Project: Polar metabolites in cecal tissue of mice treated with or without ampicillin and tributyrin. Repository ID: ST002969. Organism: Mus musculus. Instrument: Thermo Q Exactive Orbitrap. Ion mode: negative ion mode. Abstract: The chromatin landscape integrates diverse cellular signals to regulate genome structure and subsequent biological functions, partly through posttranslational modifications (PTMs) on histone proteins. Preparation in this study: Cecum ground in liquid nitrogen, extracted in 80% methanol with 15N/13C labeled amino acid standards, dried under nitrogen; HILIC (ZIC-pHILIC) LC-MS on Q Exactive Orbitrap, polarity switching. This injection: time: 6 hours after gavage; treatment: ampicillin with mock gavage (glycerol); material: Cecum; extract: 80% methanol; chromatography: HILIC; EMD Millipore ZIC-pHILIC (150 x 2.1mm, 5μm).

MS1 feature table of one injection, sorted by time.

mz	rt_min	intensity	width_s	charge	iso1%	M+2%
175.061	14.49	4.6e4	17	-	-	-
172.958	14.49	4.4e4	14	-	-	-
217.016	14.49	4.1e4	29	-	-	-
218.030	14.49	4.0e4	36	-	-	-
305.062	14.49	4.0e4	12	-	-	-
130.015	14.49	3.5e4	17	-	-	-
95.976	14.49	3.4e4	19	-	-	-
273.028	14.52	1.3e5	15	-	-	-
166.054	14.52	5.2e4	46	-	-	-
198.008	14.52	4.9e4	27	-	-	-
164.984	14.52	4.9e4	25	-	-	-
116.929	14.52	4.2e4	19	-	-	-
157.051	14.52	3.7e4	44	-	-	-
383.047	14.52	3.6e4	21	-	-	-
198.954	14.52	3.4e4	19	-	-	-
107.036	14.55	2.0e5	19	-	-	-
136.052	14.55	6.3e4	19	-	-	-
78.959	14.55	5.8e4	23	-	-	-
92.026	14.55	5.2e4	50	-	-	-
120.057	14.55	4.1e4	21	-	-	-
108.020	14.55	3.4e4	19	-	-	-
91.030	14.55	3.3e4	48	-	-	-
262.057	14.58	2.0e5	30	-	-	-
138.987	14.58	6.0e4	9	-	-	-
377.002	14.58	5.0e4	13	-	-	-
121.052	14.58	5.0e4	10	-	-	-
313.004	14.58	4.2e4	27	-	-	-
148.052	14.58	4.1e4	10	-	-	-
318.076	14.58	3.3e4	11	-	-	-
787.117	14.59	1.0e5	13	1	33	16
299.024	14.61	3.3e5	13	1	7	-
298.028	14.61	8.9e4	13	-	-	-
68.014	14.61	6.3e4	25	-	-	-
66.010	14.61	5.9e4	10	-	-	-
282.036	14.61	4.6e4	15	-	-	-
65.998	14.61	4.5e4	10	-	-	-
730.090	14.62	7.0e4	15	1	22	11
686.100	14.62	3.5e4	13	1	62	-
562.036	14.62	3.4e4	13	1	18	-
73.004	14.65	1.3e5	17	-	-	-
